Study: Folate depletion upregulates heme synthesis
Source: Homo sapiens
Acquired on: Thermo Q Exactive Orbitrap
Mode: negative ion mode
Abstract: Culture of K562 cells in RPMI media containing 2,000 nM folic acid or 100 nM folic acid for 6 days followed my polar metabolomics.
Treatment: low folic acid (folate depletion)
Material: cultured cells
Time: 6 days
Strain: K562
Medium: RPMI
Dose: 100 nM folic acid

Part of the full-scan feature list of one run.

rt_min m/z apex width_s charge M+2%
3.00 157.021 6.5e6 13 - -
3.00 157.007 6.4e6 11 - -
3.00 142.051 6.3e6 9 - -
3.00 157.019 5.2e6 13 - -
3.00 157.009 4.7e6 11 - -
3.00 129.019 3.6e6 13 1 -
3.00 157.023 2.5e6 13 - -
3.00 157.006 2.1e6 15 - -
3.00 157.066 1.5e6 11 - -
3.00 167.046 1.5e6 17 - -
3.00 157.004 1.3e6 15 - -
3.00 386.073 1.3e6 14 1 2
3.00 270.062 9.7e5 27 - -
3.00 123.056 9.4e5 13 - -
3.00 155.046 8.5e5 17 - -
3.04 186.041 7.1e6 28 1 -
3.04 232.046 4.2e6 13 - -
3.04 156.962 1.4e6 11 - -
3.04 171.030 1.1e6 15 - -
3.04 121.029 1.1e6 13 - -
3.07 353.049 3.2e6 13 1 4
3.07 262.057 1.2e6 14 - -
3.11 174.041 1.7e7 15 1 2
3.11 142.051 5.3e6 9 1 -
3.11 256.046 1.7e6 14 - -
3.11 297.073 1.6e6 14 - -
3.11 243.014 1.0e6 17 1 -
3.14 284.077 5.3e6 15 1 2
3.14 158.009 3.8e6 15 - -
3.14 290.091 1.5e6 15 1 -
3.18 169.014 2.5e6 30 1 -
3.18 228.015 8.6e5 13 1 -
3.22 215.020 6.0e7 15 1 1
3.22 185.009 2.8e7 15 1 -
3.22 143.035 2.5e6 9 1 -
3.22 124.988 1.9e6 15 - -
3.22 130.998 1.1e6 15 - -
3.24 283.057 2.3e6 15 1 -
3.25 111.009 3.2e7 15 1 1
3.25 152.983 2.8e7 15 1 1
3.25 299.041 2.4e6 13 1 1
3.25 159.030 1.5e6 13 1 -
3.25 187.032 1.2e6 19 - -
3.29 187.025 2.6e8 19 1 1
3.29 151.051 1.1e6 22 - -
3.29 128.011 8.4e5 15 - -
3.29 168.030 8.1e5 19 - -
3.31 385.041 9.9e5 10 1 -
3.32 187.016 1.8e6 15 - -
3.32 292.067 1.3e6 31 1 -
3.32 140.035 1.1e6 17 - -
3.36 89.024 1.2e7 6 - -
3.36 135.030 4.7e6 6 - -
3.36 202.036 1.5e6 17 1 -
3.40 121.041 1.4e6 6 - -
3.43 89.024 2.2e7 11 1 1
3.43 117.019 1.9e7 13 1 1
3.43 161.009 1.2e7 13 1 3
3.43 135.030 8.9e6 9 1 -
3.43 71.014 4.8e6 11 1 -
3.43 135.056 2.3e6 28 - -
3.43 99.009 2.3e6 13 1 -
3.43 313.056 1.1e6 16 1 -
3.47 259.046 4.1e7 16 1 2
3.47 327.036 1.5e7 14 1 3
3.47 385.041 9.4e5 4 - -
3.47 241.035 9.0e5 15 1 -
3.50 212.020 1.3e7 17 1 1
3.50 153.067 6.1e6 13 1 -
3.50 123.056 4.5e6 15 1 -
3.50 179.994 2.7e6 17 1 -
3.50 108.009 1.4e6 17 - -
3.50 133.041 1.4e6 17 1 -
3.50 219.014 1.2e6 15 - -
3.54 154.014 9.2e5 13 - -
3.56 222.041 1.3e6 17 1 -
3.57 217.035 3.7e6 15 1 -
3.57 316.067 2.0e6 16 1 3
3.57 250.057 1.9e6 28 1 -
3.57 288.072 1.3e6 20 - -
3.61 111.056 4.7e6 13 1 -
3.61 151.999 2.3e6 15 1 -
3.61 175.025 1.0e6 60 - -
3.61 168.066 8.2e5 15 - -
3.65 160.025 2.3e6 19 1 -
3.65 184.025 1.3e6 19 - -
3.72 184.999 1.2e6 17 - -
3.79 124.988 7.2e6 19 1 -
3.79 381.068 1.2e6 22 1 -
3.79 185.016 1.1e6 13 - -
3.79 281.078 8.6e5 25 1 -
3.83 185.009 2.9e8 19 1 1
3.83 152.983 9.3e6 17 1 1
3.85 288.036 1.8e6 19 - -
3.90 144.030 3.6e6 24 1 -
3.90 145.014 1.4e6 13 - -
3.90 112.004 8.5e5 24 - -
3.93 185.019 9.3e5 24 - -
3.97 127.004 1.8e7 17 1 1
3.97 94.981 3.6e6 26 - -
3.97 220.046 3.4e6 22 1 -
3.97 99.009 8.3e5 22 - -
4.01 75.009 3.1e6 6 - -
4.01 143.035 8.4e5 24 1 -
4.08 103.004 7.8e6 9 - -
4.08 156.030 3.7e6 30 1 -
4.08 273.025 1.7e6 24 - -
4.08 199.036 9.0e5 28 - -
4.15 215.020 1.3e6 26 1 -
4.19 251.067 9.5e5 25 1 -
4.22 75.009 4.8e7 11 - -
4.26 178.051 2.3e6 26 - -
4.26 226.036 8.2e5 19 - -
4.30 245.030 2.0e6 26 1 2
4.30 385.041 1.1e6 4 1 -
4.33 133.014 8.9e5 9 - -
4.37 75.009 6.0e7 9 1 1
4.37 130.999 5.3e6 15 1 -
4.40 103.004 2.6e7 9 1 1
4.40 72.993 4.6e6 6 - -
4.40 89.024 4.5e6 6 - -
4.40 319.067 2.2e6 26 - -
4.40 247.046 1.7e6 22 1 -
4.44 75.009 5.8e7 15 - -
4.44 126.020 3.0e6 6 - -
4.44 422.094 2.4e6 26 1 4
4.48 72.993 1.9e7 9 1 1
4.48 218.103 1.8e7 13 1 1
4.48 133.014 8.1e6 9 1 -
4.48 215.067 4.7e6 17 1 -
4.48 275.021 4.5e6 6 1 2
4.48 158.046 3.8e6 11 1 -
4.48 74.001 2.4e6 11 - -
4.48 145.014 2.2e6 11 1 -
4.48 308.992 1.7e6 8 1 4
4.48 274.025 1.1e6 6 - -
4.48 216.051 8.5e5 19 - -
4.48 117.019 8.0e5 6 - -
4.49 221.066 2.1e6 15 1 -
4.51 89.024 1.9e7 9 1 -
4.51 147.030 5.5e6 13 1 -
4.51 243.081 3.1e6 12 1 5
4.51 289.037 1.7e6 11 1 -
4.51 71.014 1.5e6 13 - -
4.51 115.004 1.4e6 15 - -
4.51 198.041 1.3e6 15 - -
4.51 87.009 1.1e6 15 - -
4.55 300.072 4.4e6 16 1 3
4.55 275.040 9.2e5 13 - -
4.55 221.030 8.1e5 13 - -
4.57 335.062 3.8e6 15 1 3
4.57 390.068 1.5e6 24 1 11
4.58 169.014 1.9e6 22 - -
4.58 190.035 1.3e6 17 - -
4.62 186.041 2.8e8 15 1 1
4.62 327.036 2.7e7 12 1 2
4.62 157.014 1.0e7 17 1 -
4.62 187.024 1.0e7 15 1 1
4.62 142.014 3.5e6 22 1 -
4.62 395.071 3.4e6 13 1 2
4.62 384.057 3.2e6 23 - -
4.62 129.019 1.9e6 26 1 -
4.65 204.051 4.6e6 17 1 -
4.65 250.057 2.4e6 18 1 -
4.65 172.025 1.9e6 17 1 -
4.65 186.049 1.8e6 15 - -
4.65 186.048 1.1e6 19 - -
4.65 114.020 9.5e5 22 - -
4.65 218.030 8.2e5 26 - -
4.73 137.035 1.0e6 9 - -
4.76 214.036 2.5e7 19 1 1
4.76 170.046 3.7e6 19 1 -
4.80 164.072 9.0e6 15 1 -
4.80 200.020 7.7e6 19 1 -
4.83 137.036 2.1e6 13 1 -
4.83 174.099 1.4e6 17 - -
4.91 139.015 8.6e5 17 - -
4.94 319.067 1.4e6 23 1 -
4.94 173.009 1.3e6 19 1 -
4.98 244.046 3.9e6 17 1 2
4.98 94.981 3.6e6 76 - -
4.98 240.051 8.1e5 33 1 -
5.00 239.067 1.9e6 26 1 -
5.01 202.036 7.9e6 33 1 1
5.01 130.051 5.5e6 26 1 -
5.01 98.025 3.2e6 26 1 -
5.01 210.041 9.4e5 39 1 -
5.05 211.025 8.2e6 26 1 3
5.09 213.040 2.2e7 24 1 1
5.09 181.014 9.2e6 22 1 1
5.09 360.057 3.9e6 26 1 3
5.09 315.083 2.1e6 27 1 2
5.09 229.035 1.8e6 26 - -
5.09 123.020 9.4e5 15 - -
5.09 136.028 8.3e5 15 1 -
5.11 355.031 3.4e6 30 1 3
5.12 145.062 1.0e6 30 1 -
5.16 316.067 1.6e6 36 - -
5.22 250.057 1.9e6 29 - -
5.23 159.041 8.4e5 26 1 -
5.29 243.051 1.9e6 25 1 -
5.30 171.077 8.1e5 17 1 -
5.41 147.030 3.2e6 15 1 -
5.41 217.083 9.7e5 15 1 -
5.41 415.052 8.2e5 72 - -
5.45 130.087 2.6e7 15 1 -
5.45 129.019 1.2e6 22 1 -
5.45 137.104 1.1e6 15 - -
5.45 191.020 9.7e5 30 1 -
5.50 327.036 1.1e6 5 1 -
5.56 96.009 1.1e6 17 1 -
5.59 89.024 5.0e6 28 - -
5.59 157.033 1.8e6 41 - -
5.59 141.007 1.4e6 19 1 -
5.59 167.994 1.1e6 43 - -
5.59 202.024 8.4e5 41 1 -
5.63 401.047 1.0e7 36 1 4
5.63 124.004 8.1e6 41 1 -
5.67 200.020 7.1e7 41 1 -
5.67 156.030 2.6e7 41 - -
5.67 96.009 1.2e6 11 - -
5.70 423.029 1.8e6 37 - -
5.70 141.007 1.5e6 22 - -
5.70 128.035 9.7e5 24 - -
5.74 129.019 9.3e5 24 - -
5.88 130.087 1.5e7 17 1 -
5.88 243.014 9.5e5 26 1 -
6.17 203.082 1.5e6 20 1 -
6.17 229.083 1.2e6 21 1 -
6.21 148.044 9.9e5 20 1 6
6.54 384.057 2.0e6 10 1 -
6.57 128.035 1.2e7 9 1 -
6.59 269.078 1.2e7 13 1 1
6.61 327.036 1.6e8 9 1 3
6.61 157.014 4.6e7 11 1 1
6.61 186.041 2.0e6 13 - -
6.61 164.056 8.6e5 11 - -
6.61 331.078 8.2e5 7 1 -
6.64 111.009 3.9e6 6 1 -
6.64 163.014 3.8e6 9 2 -
6.64 207.051 3.3e6 22 - -
6.64 139.999 2.8e6 11 - -
6.64 203.019 9.2e5 15 - -
6.68 127.004 3.9e7 11 1 1
6.68 124.988 9.7e6 13 1 -
6.68 161.009 5.1e6 24 1 -
6.68 159.030 3.9e6 11 1 -
6.68 187.016 2.7e6 13 - -
6.68 397.039 2.7e6 10 1 4
6.68 187.018 2.7e6 11 - -
6.68 143.035 1.6e6 11 - -
6.68 243.014 1.1e6 9 - -
6.68 187.014 1.0e6 13 - -
6.68 186.955 8.2e5 11 - -
6.70 355.031 2.4e6 11 1 -
6.71 187.025 4.6e8 13 1 1
6.71 154.998 8.2e7 13 1 1
6.71 169.014 4.2e7 13 1 1
6.71 375.057 6.3e6 10 1 3
6.71 186.017 3.6e6 13 - -
6.71 83.014 2.4e6 13 - -
6.71 223.025 2.1e6 42 - -
6.71 415.052 1.7e6 11 1 5
6.71 354.047 1.6e6 12 1 -
6.71 141.019 1.5e6 13 1 -
6.71 148.985 1.3e6 15 - -
6.71 125.996 1.2e6 13 - -
6.71 185.009 1.1e6 13 - -
6.71 184.025 8.5e5 15 - -
6.71 192.051 8.3e5 13 - -
6.79 75.009 5.1e6 6 - -
6.82 200.020 3.0e6 15 - -
6.86 290.034 1.7e6 12 1 3
6.89 159.011 1.5e7 11 1 1
6.89 158.014 3.6e6 11 1 19
6.89 132.030 1.4e6 13 1 -
6.89 99.009 1.0e6 24 - -
6.93 75.009 2.8e7 11 1 1
6.93 112.051 1.7e6 13 1 -
6.97 243.051 7.6e6 14 1 1
6.97 287.041 8.2e5 15 - -
7.00 116.072 3.6e6 13 1 -
7.00 212.020 1.2e6 24 1 -
7.02 357.046 1.4e6 13 1 3
7.04 228.999 1.0e6 17 1 -
7.08 191.020 2.9e6 26 1 -
7.08 129.019 2.5e6 15 1 -
7.11 233.030 1.2e6 15 1 -
7.15 94.981 3.0e6 78 - -
7.19 160.025 8.2e5 15 1 -
7.24 277.056 1.6e6 12 1 3
7.26 114.056 1.2e7 15 1 -
7.26 259.093 1.7e6 12 1 1
7.28 285.073 2.4e6 10 1 2
7.29 105.019 3.1e6 9 - -
7.29 290.051 1.1e6 12 1 3
7.33 237.061 2.4e6 12 1 2
7.37 245.078 1.3e6 13 1 2
7.44 105.019 2.4e8 6 - -
7.47 180.066 5.2e6 15 1 -
7.47 105.016 2.1e6 15 - -
7.47 105.022 2.0e6 13 - -
7.47 105.015 1.6e6 13 - -
7.47 306.076 1.3e6 14 1 9
7.51 219.032 8.4e7 19 1 2
7.51 218.035 2.1e7 19 - -
7.51 106.022 1.2e7 13 - -
7.51 253.002 6.5e6 15 1 5
7.51 107.023 3.0e6 11 - -
7.51 341.018 2.8e6 10 1 3
7.51 105.023 2.4e6 13 - -
7.51 234.991 1.1e6 9 - -
7.58 149.045 1.8e6 15 - -
7.62 240.015 2.6e6 15 - -
7.62 269.030 1.2e6 14 1 2
7.69 124.988 2.2e6 22 1 -
7.69 157.014 1.2e6 20 1 -
7.73 146.046 2.2e6 13 1 -
7.73 233.030 1.8e6 12 1 -
7.76 142.014 2.2e6 20 1 -
7.80 87.020 2.5e6 7 - -
7.80 197.009 1.8e6 20 1 -
7.80 170.993 1.7e6 15 1 -
7.84 130.014 4.3e6 20 1 -
7.84 190.036 3.9e6 26 1 1
7.84 88.004 3.7e6 7 - -
7.84 127.004 2.5e6 17 1 -
7.87 87.020 5.2e6 9 1 -
7.91 259.046 8.9e5 12 1 -
7.94 249.042 6.5e6 19 1 -
7.94 287.052 4.0e6 14 1 3
7.94 248.046 1.6e6 19 1 30
7.94 111.020 1.5e6 15 1 -
7.94 323.079 1.2e6 13 1 2
7.94 259.093 8.3e5 11 1 -
8.02 297.025 1.8e6 18 1 -
8.02 298.057 1.0e6 13 1 3
8.04 350.073 2.4e6 18 1 3
8.09 201.052 8.6e6 13 1 -
8.16 117.019 3.0e6 6 - -
8.16 391.000 1.9e6 16 1 -
8.16 309.063 1.2e6 12 - -
8.16 213.004 9.0e5 22 - -
8.16 157.012 8.8e5 13 - -
8.20 75.009 1.4e7 6 - -
8.20 211.001 3.2e6 13 - -
8.20 245.043 2.7e6 8 1 -
8.23 135.034 1.1e7 6 - -
8.23 165.040 9.0e6 15 - -
8.23 135.071 4.1e6 11 - -
8.23 135.013 2.9e6 9 - -
8.23 135.048 2.2e6 9 - -
8.23 432.052 2.2e6 11 1 -
8.23 135.020 2.1e6 15 - -
8.23 135.044 1.7e6 9 - -
8.27 135.030 2.4e9 13 1 1
8.27 271.067 1.4e7 10 1 -
8.27 293.049 1.2e7 14 1 3
8.27 89.024 7.5e6 13 - -
8.27 71.014 1.9e6 13 - -
8.27 279.069 1.6e6 31 - -
8.27 445.051 1.5e6 12 1 -
8.27 87.009 9.1e5 11 - -
8.29 295.012 1.5e7 10 1 3
8.29 431.050 1.4e7 11 - -
8.30 279.053 2.7e8 29 1 2
8.30 278.056 6.5e7 29 - -
8.30 313.023 2.9e7 13 1 7
8.30 169.014 1.7e6 17 - -
8.30 429.073 8.1e5 12 1 -
8.30 248.041 8.1e5 7 - -
8.34 135.036 9.4e6 17 - -
8.34 135.073 2.0e6 13 - -
8.34 135.039 1.7e6 9 - -
8.39 356.026 1.1e6 20 - -
8.41 329.063 1.1e6 13 1 -
8.41 192.988 1.1e6 11 - -
8.45 486.110 1.0e6 14 1 -
8.48 202.036 4.1e6 17 - -
8.48 96.970 2.4e6 17 - -
8.48 239.003 1.6e6 10 - -
8.48 249.042 9.6e5 16 - -
8.50 386.050 1.8e6 16 1 35
8.52 129.019 2.0e7 11 1 -
8.52 191.020 1.1e7 11 1 -
8.52 135.026 2.9e6 6 - -
8.52 190.036 2.0e6 11 - -
8.52 85.029 1.5e6 11 - -
8.52 223.025 1.3e6 16 1 -
8.52 336.046 1.2e6 10 - -
8.52 92.928 1.1e6 9 - -
8.52 383.047 1.1e6 7 1 -
8.52 98.967 9.2e5 19 - -
8.52 94.925 9.1e5 9 - -
8.54 275.041 2.0e6 12 1 9
8.54 273.072 1.6e6 11 1 -
8.55 143.010 9.7e5 11 - -
8.57 335.042 8.5e6 10 - -
8.57 334.046 2.3e6 10 - -
8.59 215.033 1.1e7 15 1 35
